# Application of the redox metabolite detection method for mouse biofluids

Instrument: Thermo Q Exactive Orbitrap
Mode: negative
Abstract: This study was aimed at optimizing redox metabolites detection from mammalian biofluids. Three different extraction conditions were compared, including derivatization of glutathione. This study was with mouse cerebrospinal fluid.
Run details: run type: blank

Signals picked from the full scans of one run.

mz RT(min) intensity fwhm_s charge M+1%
207.103 4.78 1.3e4 24 - -
251.096 4.78 1.2e4 3 - -
94.977 4.81 2.7e4 23 - -
232.925 4.81 2.4e4 6 - -
152.044 4.81 2.0e4 27 - -
221.118 4.81 1.9e4 24 - -
262.907 4.81 1.5e4 11 - -
143.035 4.81 1.4e4 20 - -
253.145 4.81 1.3e4 5 - -
123.045 4.83 2.0e4 21 - -
188.093 4.83 1.6e4 11 - -
206.047 4.83 1.5e4 9 - -
97.030 4.83 1.4e4 20 - -
135.082 4.83 1.3e4 6 - -
291.160 4.83 1.3e4 15 - -
126.020 4.86 1.7e4 6 - -
112.004 4.86 1.4e4 8 - -
174.955 4.86 1.3e4 6 - -
482.348 4.86 1.1e4 9 - -
247.170 4.88 2.0e4 6 - -
350.870 4.88 1.8e4 12 - -
224.028 4.88 1.6e4 6 - -
94.038 4.88 1.5e4 18 - -
85.004 4.88 1.4e4 14 - -
151.051 4.88 1.4e4 14 - -
156.955 4.88 1.2e4 9 - -
94.984 4.91 2.7e4 12 - -
213.143 4.91 2.4e4 69 - -
172.106 4.91 1.6e4 9 - -
72.970 4.91 1.5e4 11 - -
179.071 4.91 1.5e4 15 - -
137.061 4.91 1.4e4 11 - -
327.190 4.91 1.3e4 6 - -
195.139 4.91 1.3e4 8 - -
120.996 4.93 2.1e4 39 - -
242.176 4.93 2.0e4 9 - -
167.058 4.93 1.8e4 48 - -
138.942 4.93 1.8e4 6 - -
221.155 4.93 1.7e4 14 - -
112.999 4.93 1.7e4 33 - -
192.103 4.93 1.6e4 6 - -
116.072 4.93 1.6e4 6 - -
395.390 4.93 1.6e4 14 - -
211.145 4.93 1.5e4 21 - -
228.075 4.93 1.3e4 9 - -
130.087 4.93 1.3e4 6 - -
113.097 4.96 2.5e4 45 - -
194.940 4.96 2.3e4 26 - -
197.097 4.96 1.8e4 6 - -
100.040 4.96 1.8e4 29 - -
75.045 4.96 1.5e4 17 - -
127.004 4.96 1.3e4 8 - -
380.863 4.96 1.3e4 3 - -
126.092 4.98 1.8e4 15 - -
236.079 4.98 1.7e4 5 - -
212.075 4.98 1.6e4 21 - -
121.066 4.98 1.6e4 11 - -
420.856 4.98 1.5e4 9 - -
138.056 4.98 1.4e4 11 - -
460.847 4.98 1.2e4 35 - -
168.013 4.98 1.2e4 9 - -
250.152 4.98 1.1e4 11 - -
381.374 5.01 2.1e4 9 - -
299.913 5.01 1.5e4 7 - -
295.228 5.01 1.4e4 6 - -
163.077 5.03 2.7e4 14 - -
260.918 5.03 1.7e4 6 - -
213.015 5.03 1.7e4 12 - -
96.970 5.03 1.6e4 32 - -
328.925 5.03 1.5e4 6 - -
466.988 5.03 1.4e4 6 - -
305.249 5.03 1.2e4 6 - -
225.025 5.03 1.1e4 6 - -
80.012 5.06 2.5e4 30 - -
159.103 5.06 2.5e4 92 - -
169.135 5.06 1.5e4 12 - -
197.082 5.06 1.5e4 6 - -
267.160 5.06 1.3e4 9 - -
153.056 5.06 1.2e4 15 - -
78.967 5.08 1.8e4 14 - -
262.908 5.08 1.6e4 14 - -
277.217 5.08 1.4e4 11 - -
206.047 5.08 1.3e4 11 - -
183.139 5.11 2.0e4 35 - -
381.232 5.11 1.9e4 9 - -
291.160 5.11 1.8e4 5 - -
293.143 5.11 1.8e4 9 - -
179.072 5.11 1.8e4 15 - -
295.264 5.11 1.6e4 7 - -
327.190 5.11 1.2e4 3 - -
522.323 5.11 1.2e4 9 - -
353.216 5.11 1.1e4 12 - -
149.995 5.13 2.6e4 14 - -
223.076 5.13 1.7e4 9 - -
166.015 5.13 1.3e4 8 - -
259.955 5.13 1.2e4 11 - -
234.150 5.13 1.2e4 6 - -
134.973 5.16 2.4e4 45 - -
112.040 5.16 1.8e4 44 - -
186.115 5.16 1.5e4 18 - -
181.992 5.16 1.3e4 8 - -
315.058 5.16 1.2e4 17 - -
105.936 5.19 2.4e4 29 - -
166.066 5.19 2.4e4 42 - -
224.028 5.19 2.1e4 9 - -
253.145 5.19 1.5e4 5 - -
381.374 5.19 1.4e4 3 - -
172.970 5.19 1.4e4 8 - -
226.181 5.19 1.3e4 10 - -
139.015 5.19 1.2e4 6 - -
373.063 5.19 1.2e4 9 - -
207.139 5.21 2.3e4 88 - -
249.171 5.21 1.9e4 6 - -
225.025 5.21 1.5e4 4 - -
116.072 5.21 1.3e4 8 - -
151.051 5.24 1.5e4 11 - -
116.934 5.24 1.3e4 8 - -
321.895 5.24 1.3e4 12 - -
275.935 5.24 1.2e4 6 - -
94.984 5.26 2.6e4 6 - -
221.118 5.26 2.1e4 15 - -
143.035 5.26 1.8e4 27 - -
192.103 5.26 1.8e4 8 - -
262.907 5.26 1.5e4 9 - -
157.051 5.29 2.3e4 66 - -
191.129 5.29 2.0e4 44 - -
282.911 5.29 1.8e4 5 - -
96.970 5.29 1.5e4 15 - -
89.061 5.29 1.4e4 11 - -
119.035 5.29 1.3e4 6 - -
207.103 5.31 1.6e4 12 - -
86.025 5.31 1.5e4 33 - -
206.047 5.31 1.3e4 8 - -
94.977 5.34 2.8e4 23 - -
222.915 5.34 2.4e4 6 - -
112.999 5.34 2.2e4 30 - -
127.004 5.34 1.8e4 12 - -
173.046 5.34 1.6e4 17 - -
102.064 5.34 1.5e4 8 - -
172.106 5.34 1.5e4 6 - -
125.036 5.34 1.4e4 12 - -
84.991 5.34 1.3e4 6 - -
127.040 5.36 2.7e4 177 - -
100.040 5.36 2.2e4 20 - -
179.071 5.36 1.9e4 11 - -
152.043 5.36 1.7e4 20 - -
130.095 5.36 1.7e4 26 - -
94.038 5.36 1.6e4 38 - -
197.958 5.36 1.6e4 15 - -
132.868 5.36 1.4e4 6 - -
699.482 5.36 1.3e4 8 - -
327.190 5.36 1.2e4 6 - -
72.970 5.36 1.1e4 6 - -
120.045 5.39 1.6e4 14 - -
275.935 5.39 1.3e4 5 - -
246.930 5.39 1.2e4 6 - -
398.874 5.39 1.2e4 17 - -
283.256 5.41 1.9e4 6 - -
181.087 5.41 1.7e4 11 - -
221.082 5.41 1.6e4 6 - -
116.934 5.41 1.4e4 20 - -
166.044 5.44 2.0e4 15 - -
85.004 5.44 1.7e4 5 - -
197.097 5.44 1.6e4 17 - -
136.017 5.44 1.1e4 12 - -
372.067 5.46 1.8e4 5 - -
438.866 5.46 1.6e4 7 - -
75.045 5.46 1.5e4 30 - -
170.119 5.46 1.3e4 9 - -
215.093 5.46 1.2e4 9 - -
269.212 5.49 2.5e4 7 - -
244.985 5.49 1.8e4 5 - -
291.160 5.49 1.8e4 6 - -
227.129 5.49 1.6e4 9 - -
116.072 5.49 1.5e4 15 - -
130.087 5.49 1.4e4 29 - -
339.327 5.49 1.3e4 11 - -
123.009 5.51 2.1e4 39 - -
212.075 5.51 2.1e4 17 - -
191.020 5.51 1.6e4 8 - -
192.103 5.51 1.6e4 6 - -
250.948 5.51 1.3e4 6 - -
213.015 5.51 1.3e4 11 - -
353.216 5.51 1.2e4 5 - -
238.128 5.54 2.4e4 6 - -
252.073 5.54 2.3e4 6 - -
180.034 5.54 2.2e4 18 - -
197.155 5.54 2.1e4 23 - -
206.047 5.54 2.0e4 8 - -
221.155 5.54 1.9e4 17 - -
166.957 5.54 1.9e4 54 - -
112.040 5.54 1.8e4 18 - -
293.143 5.54 1.7e4 12 - -
376.862 5.54 1.6e4 10 - -
416.842 5.54 1.5e4 6 - -
359.892 5.54 1.5e4 13 - -
295.228 5.54 1.4e4 11 - -
321.895 5.54 1.4e4 6 - -
165.056 5.54 1.3e4 6 - -
315.058 5.54 1.2e4 5 - -
